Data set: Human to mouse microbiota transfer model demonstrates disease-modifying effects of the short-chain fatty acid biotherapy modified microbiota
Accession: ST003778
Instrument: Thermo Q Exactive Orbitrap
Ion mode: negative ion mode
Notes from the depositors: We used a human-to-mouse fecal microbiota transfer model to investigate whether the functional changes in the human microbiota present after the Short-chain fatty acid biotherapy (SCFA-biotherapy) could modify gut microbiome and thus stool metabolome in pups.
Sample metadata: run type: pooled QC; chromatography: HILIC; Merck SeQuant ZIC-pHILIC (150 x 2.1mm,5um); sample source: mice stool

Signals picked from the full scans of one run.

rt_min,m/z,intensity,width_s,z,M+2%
27.46,253.0099,2.3e6,23,2,-
27.46,292.1916,1.2e6,18,1,-
27.46,489.3029,1.0e6,45,-,-
27.46,237.1242,7.9e5,40,1,-
27.46,473.3106,6.3e5,43,1,-
27.46,495.3228,4.8e5,19,-,-
27.46,233.1545,4.4e5,19,1,-
27.46,254.0084,3.6e5,16,-,-
27.46,507.0269,3.2e5,16,-,-
27.47,381.2030,5.6e5,26,1,-
27.47,288.1564,5.2e5,16,-,-
27.49,761.4771,4.3e5,55,-,-
27.49,713.4732,3.5e5,75,1,49
27.50,205.1596,1.1e6,21,1,-
27.50,488.3085,9.3e5,41,-,-
27.52,228.2047,1.7e6,38,-,-
27.52,200.1736,2.9e5,29,-,-
27.55,281.2485,1.1e6,38,-,-
27.55,250.1446,4.9e5,42,-,-
27.55,159.0845,2.6e5,18,-,-
27.57,138.0195,3.0e5,88,-,-
27.57,96.9599,2.8e5,30,-,-
27.58,224.3404,3.1e5,11,3,-
27.61,94.9928,3.7e5,21,-,-
27.61,309.1736,2.7e5,32,-,-
27.63,741.5006,1.0e6,76,-,-
27.63,265.1476,6.3e5,42,-,-
27.63,679.5019,6.2e5,57,-,-
27.63,699.4776,3.4e5,44,-,-
27.83,106.0409,7.9e5,9,-,-
27.97,537.2873,4.9e5,56,-,-
28.06,535.2883,1.3e6,62,1,-
28.09,334.8959,3.4e5,36,-,-
28.15,294.9033,2.8e5,35,-,-
28.24,106.0409,9.7e5,4,-,-
28.34,96.9696,4.5e5,33,-,-
28.35,176.9861,3.1e5,7,-,-
28.37,214.3370,2.7e5,8,-,-
28.41,507.0267,2.9e5,23,1,-
28.44,253.0099,2.2e6,25,2,-
28.66,150.0017,1.3e6,19,1,5
28.82,167.9316,3.0e5,75,-,-
28.87,106.0410,1.1e6,9,1,-
29.00,146.9658,1.5e6,86,-,-
30.54,106.0409,1.6e6,5,1,-
30.60,107.0362,4.1e5,4,-,-
30.60,109.0406,3.7e5,4,-,-
30.60,121.0518,3.4e5,4,-,-
